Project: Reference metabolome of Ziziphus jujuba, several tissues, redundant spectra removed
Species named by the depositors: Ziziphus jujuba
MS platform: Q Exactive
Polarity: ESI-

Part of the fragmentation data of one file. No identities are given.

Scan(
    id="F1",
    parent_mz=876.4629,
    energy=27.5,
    mz_array=[61.9883,71.0139,89.0245,179.0564,876.4641],
    intensity_array=[100,1,1,1,1]
)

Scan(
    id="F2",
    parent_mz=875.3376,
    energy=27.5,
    mz_array=[61.9883,71.0139,85.0295,89.0245,101.0245,113.0248,117.0349,132.0218,133.0298,134.0368,135.0455,160.0169,161.0246,162.0280,175.0403,179.0352,193.0506,589.2657,713.3073,714.3112,875.3372],
    intensity_array=[2,3,1,1,2,1,2,2,35,2,12,2,100,6,2,7,1,2,7,1,29]
)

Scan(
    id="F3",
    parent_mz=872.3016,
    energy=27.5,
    mz_array=[72.9931,116.0509,128.0509,130.0664,142.0664,143.0699,158.0613,186.0562,187.0597,204.0667,205.0700,246.0770,247.0804],
    intensity_array=[2,4,2,1,100,5,11,42,2,64,4,39,3]
)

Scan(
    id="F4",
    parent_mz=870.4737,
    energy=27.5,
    mz_array=[61.9883],
    intensity_array=[100]
)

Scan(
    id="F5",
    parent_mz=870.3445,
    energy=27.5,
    mz_array=[61.9883,71.0139,101.0246,122.0614,133.0297,135.0453,161.0247,179.0351,251.1188,277.0981,290.1055,291.1134,292.1212,318.1012,400.1674,414.1836,458.1719,490.1985,684.2801,789.3373,807.3486,808.3522],
    intensity_array=[100,4,4,8,5,3,14,4,3,7,3,6,4,6,2,2,3,5,10,9,38,11]
)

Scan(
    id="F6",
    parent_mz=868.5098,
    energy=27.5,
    mz_array=[61.9883],
    intensity_array=[100]
)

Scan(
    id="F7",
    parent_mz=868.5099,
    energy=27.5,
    mz_array=[61.9883],
    intensity_array=[100]
)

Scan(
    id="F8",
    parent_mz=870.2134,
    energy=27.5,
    mz_array=[107.0141,142.0665,151.0039,158.0613,178.9987,186.0561,204.0666,226.0270,227.0353,243.0298,246.0768,254.0227,255.0298,256.0333,271.0247,272.0291,299.0201,300.0276,301.0324,579.1359,580.1393],
    intensity_array=[1,9,3,1,3,3,5,1,1,6,2,2,18,1,39,4,2,100,11,99,18]
)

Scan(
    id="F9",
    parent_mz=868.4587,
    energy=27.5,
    mz_array=[61.9883],
    intensity_array=[100]
)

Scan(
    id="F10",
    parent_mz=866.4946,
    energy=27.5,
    mz_array=[61.9883,866.5065],
    intensity_array=[100,1]
)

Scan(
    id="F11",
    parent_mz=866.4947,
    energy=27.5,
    mz_array=[61.9883],
    intensity_array=[100]
)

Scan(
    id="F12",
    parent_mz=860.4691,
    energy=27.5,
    mz_array=[61.9883],
    intensity_array=[100]
)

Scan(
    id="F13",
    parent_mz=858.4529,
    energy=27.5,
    mz_array=[61.9883],
    intensity_array=[100]
)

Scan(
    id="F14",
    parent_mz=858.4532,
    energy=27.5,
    mz_array=[61.9883],
    intensity_array=[100]
)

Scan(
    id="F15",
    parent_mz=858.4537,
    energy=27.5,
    mz_array=[61.9883],
    intensity_array=[100]
)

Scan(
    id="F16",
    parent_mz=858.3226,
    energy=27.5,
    mz_array=[61.9884,72.9932,116.0509,130.0665,133.0298,135.0455,142.0665,143.0699,158.0614,161.0247,162.0280,179.0351,186.0563,187.0596,203.1291,204.0668,205.0700,245.1393,246.0772,247.0809,567.2453,568.2489],
    intensity_array=[3,3,4,2,7,4,100,6,12,29,2,3,39,3,5,65,5,3,44,4,34,7]
)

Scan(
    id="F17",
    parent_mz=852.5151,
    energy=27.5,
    mz_array=[61.9883],
    intensity_array=[100]
)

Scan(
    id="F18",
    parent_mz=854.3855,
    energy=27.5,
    mz_array=[61.9883,71.0139,73.0295,85.0296,88.9883,89.0244,101.0246,113.0248,117.0351,132.0219,133.0298,134.0340,135.0455,161.0247,162.0280,179.0352,791.3889,792.3917,795.4572],
    intensity_array=[77,6,2,3,1,1,3,2,2,2,32,1,13,100,5,7,73,20,9]
)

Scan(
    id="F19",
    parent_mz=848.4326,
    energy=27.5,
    mz_array=[61.9883],
    intensity_array=[100]
)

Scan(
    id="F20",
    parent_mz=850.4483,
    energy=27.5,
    mz_array=[61.9883],
    intensity_array=[100]
)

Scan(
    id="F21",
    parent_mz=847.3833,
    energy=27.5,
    mz_array=[61.9883,71.0140,72.9931,99.0090,99.9260,100.9263,115.9210,116.9288,117.9289,142.9446,169.9315,170.9387,184.9549,211.1340,255.2327,256.9397,797.3430,811.3602,829.3724,847.3828],
    intensity_array=[1,2,1,1,23,1,27,100,5,1,1,1,2,3,4,3,2,1,1,22]
)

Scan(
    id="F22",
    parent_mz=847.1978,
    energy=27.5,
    mz_array=[59.0138,124.0169,147.0455,151.0040,152.0117,164.0116,165.0559,178.9989,207.0665,214.0273,242.0220,243.0295,259.0246,270.0172,271.0246,272.0280,287.0197,299.0199,316.0225,317.0273,595.1306,596.1343],
    intensity_array=[11,2,23,7,3,3,21,11,13,4,3,2,4,5,28,3,16,3,82,12,100,18]
)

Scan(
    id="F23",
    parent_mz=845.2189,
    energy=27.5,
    mz_array=[59.0138,72.9931,119.0505,142.0665,147.0454,148.0488,151.0040,165.0559,166.0593,207.0664,208.0697,227.0351,229.0509,255.0298,256.0344,257.0448,284.0326,285.0397,286.0451,593.1514,594.1553],
    intensity_array=[42,4,6,1,100,5,2,85,5,58,5,12,2,26,3,1,46,19,2,80,13]
)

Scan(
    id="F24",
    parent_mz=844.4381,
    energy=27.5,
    mz_array=[61.9883,784.4522],
    intensity_array=[100,1]
)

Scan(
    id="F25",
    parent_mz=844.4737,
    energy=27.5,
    mz_array=[61.9883],
    intensity_array=[100]
)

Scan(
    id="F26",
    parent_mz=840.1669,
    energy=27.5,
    mz_array=[59.0139,107.0141,121.0299,142.0665,151.0040,163.0039,178.9986,186.0564,204.0668,227.0352,243.0299,246.0769,255.0297,256.0338,271.0247,272.0294,300.0276,301.0347,302.0390,463.0904,505.0988,506.1020],
    intensity_array=[1,2,1,9,8,2,4,4,7,2,6,4,18,2,37,4,76,32,2,2,100,14]
)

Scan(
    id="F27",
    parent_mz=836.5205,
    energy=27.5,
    mz_array=[61.9883],
    intensity_array=[100]
)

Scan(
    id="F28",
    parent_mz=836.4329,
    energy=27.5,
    mz_array=[61.9883],
    intensity_array=[100]
)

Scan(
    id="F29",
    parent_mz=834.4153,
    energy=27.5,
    mz_array=[61.9883,71.0139,207.1028,209.1185,211.1343],
    intensity_array=[100,3,1,1,2]
)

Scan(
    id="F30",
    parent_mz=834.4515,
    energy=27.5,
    mz_array=[61.9883],
    intensity_array=[100]
)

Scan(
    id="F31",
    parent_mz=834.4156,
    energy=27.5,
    mz_array=[61.9883,71.0139],
    intensity_array=[100,2]
)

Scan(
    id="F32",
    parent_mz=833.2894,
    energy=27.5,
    mz_array=[59.0138,72.9931,119.0504,147.0454,148.0488,165.0559,166.0592,207.0664,208.0697],
    intensity_array=[41,4,7,100,5,84,4,54,3]
)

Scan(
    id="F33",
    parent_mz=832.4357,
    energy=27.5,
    mz_array=[61.9883],
    intensity_array=[100]
)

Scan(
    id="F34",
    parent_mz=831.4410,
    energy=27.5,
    mz_array=[59.0138,61.9884,71.0139,85.0296,89.0247,101.0246,113.0248,117.0350,132.0219,133.0298,134.0345,135.0455,161.0247,162.0280,179.0352,831.4417],
    intensity_array=[4,7,4,2,2,3,1,2,2,39,1,13,100,5,6,52]
)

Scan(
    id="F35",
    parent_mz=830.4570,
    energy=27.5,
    mz_array=[61.9883,209.1185,223.1341],
    intensity_array=[100,2,1]
)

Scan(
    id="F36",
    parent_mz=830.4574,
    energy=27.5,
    mz_array=[61.9883],
    intensity_array=[100]
)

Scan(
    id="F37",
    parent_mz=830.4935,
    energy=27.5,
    mz_array=[61.9883],
    intensity_array=[100]
)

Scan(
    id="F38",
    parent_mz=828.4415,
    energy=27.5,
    mz_array=[61.9883],
    intensity_array=[100]
)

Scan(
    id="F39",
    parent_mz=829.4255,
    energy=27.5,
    mz_array=[59.0138,61.9883,71.0139,85.0296,88.9882,89.0246,101.0246,111.0091,113.0248,117.0349,119.0352,132.0220,133.0298,134.0344,135.0455,161.0247,162.0281,179.0352,829.4250],
    intensity_array=[5,10,5,2,2,3,3,1,2,2,1,2,39,1,14,100,5,7,45]
)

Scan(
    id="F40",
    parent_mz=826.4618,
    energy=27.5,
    mz_array=[61.9883,766.4830],
    intensity_array=[100,1]
)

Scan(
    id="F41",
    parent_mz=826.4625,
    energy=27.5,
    mz_array=[61.9883],
    intensity_array=[100]
)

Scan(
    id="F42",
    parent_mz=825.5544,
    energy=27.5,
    mz_array=[59.0138,61.9883,71.0137,73.0295,85.0296,111.0818,127.0767,169.1239,197.1184,198.1217,199.1341,209.1194,211.1342,263.2013,291.1965,309.2071,310.2106,515.3375,516.3409,765.4736],
    intensity_array=[2,100,2,1,1,6,1,2,28,1,1,2,4,2,7,59,5,74,13,3]
)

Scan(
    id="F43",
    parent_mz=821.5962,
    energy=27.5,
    mz_array=[61.9883,96.9602,469.3322,470.3358],
    intensity_array=[8,1,100,17]
)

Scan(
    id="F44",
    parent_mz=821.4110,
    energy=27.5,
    mz_array=[59.0138,61.9883,71.0138,78.9592,125.0251,143.9928,145.0510,209.1184,227.1294,289.1818,307.1923,821.4112],
    intensity_array=[3,100,2,1,1,1,2,7,2,3,2,6]
)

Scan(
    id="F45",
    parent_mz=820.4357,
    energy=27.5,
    mz_array=[61.9883],
    intensity_array=[100]
)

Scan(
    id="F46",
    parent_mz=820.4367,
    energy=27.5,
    mz_array=[61.9883],
    intensity_array=[100]
)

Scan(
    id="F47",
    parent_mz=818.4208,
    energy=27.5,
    mz_array=[61.9883],
    intensity_array=[100]
)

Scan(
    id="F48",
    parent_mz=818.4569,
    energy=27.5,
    mz_array=[61.9883],
    intensity_array=[100]
)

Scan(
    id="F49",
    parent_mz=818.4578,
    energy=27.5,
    mz_array=[61.9883],
    intensity_array=[100]
)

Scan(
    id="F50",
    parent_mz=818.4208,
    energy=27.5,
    mz_array=[61.9883],
    intensity_array=[100]
)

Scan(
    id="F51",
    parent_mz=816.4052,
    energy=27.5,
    mz_array=[59.0137,61.9883,116.9289,197.1184,209.1185],
    intensity_array=[1,100,1,1,1]
)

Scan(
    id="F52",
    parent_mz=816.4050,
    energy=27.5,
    mz_array=[61.9883,116.9287,197.1183,209.1185,210.1218,309.2072,310.2111],
    intensity_array=[100,1,1,4,1,2,1]
)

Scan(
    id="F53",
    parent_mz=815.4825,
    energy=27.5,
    mz_array=[59.0138,61.9884,71.0138,78.9591,83.0504,88.9883,89.0245,101.0245,163.1130,165.1289,209.1184,210.1217,227.1290,235.0822,241.0122,253.0928,255.2322,277.2172,278.2205,445.2077,513.3047,797.4093],
    intensity_array=[4,2,3,3,4,1,2,3,3,2,100,6,12,4,1,8,1,74,7,3,1,2]
)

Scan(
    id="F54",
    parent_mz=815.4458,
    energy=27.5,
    mz_array=[59.0138,61.9883,71.0139,80.9652,83.0503,89.0245,97.0295,101.0246,111.0818,163.1131,165.1287,171.1027,197.1185,209.1185,210.1217,211.1336,227.1290,235.0822,253.0928,291.1967,309.2073,310.2105],
    intensity_array=[5,23,4,3,4,2,2,4,2,5,3,2,11,100,7,4,14,4,13,17,40,4]
)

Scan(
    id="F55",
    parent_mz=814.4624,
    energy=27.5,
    mz_array=[61.9883],
    intensity_array=[100]
)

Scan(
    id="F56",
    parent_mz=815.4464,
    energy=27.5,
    mz_array=[59.0138,61.9883,71.0139,80.9653,83.0503,89.0246,101.0247,111.0817,161.0459,163.1131,165.1285,171.1027,197.1186,209.1185,210.1217,211.1342,227.1290,235.0824,253.0930,291.1966,309.2072,310.2108],
    intensity_array=[5,41,5,4,5,3,4,3,3,4,4,3,12,100,7,5,16,3,15,18,43,5]
)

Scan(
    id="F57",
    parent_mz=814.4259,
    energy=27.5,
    mz_array=[61.9883],
    intensity_array=[100]
)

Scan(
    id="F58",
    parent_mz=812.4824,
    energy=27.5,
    mz_array=[61.9883],
    intensity_array=[100]
)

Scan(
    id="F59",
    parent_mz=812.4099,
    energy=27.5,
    mz_array=[61.9883],
    intensity_array=[100]
)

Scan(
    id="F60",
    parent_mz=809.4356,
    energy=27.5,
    mz_array=[59.0139,61.9883,71.0139,72.9932,83.0141,85.0296,89.0245,101.0244,113.0246,116.9288,133.0299,161.0247,161.0460,423.3274,485.3271,486.3307,527.3373,528.3417,647.3795,689.3932,690.3946,809.4350],
    intensity_array=[5,19,5,1,1,2,2,3,2,1,2,5,1,2,100,19,6,1,2,7,1,52]
)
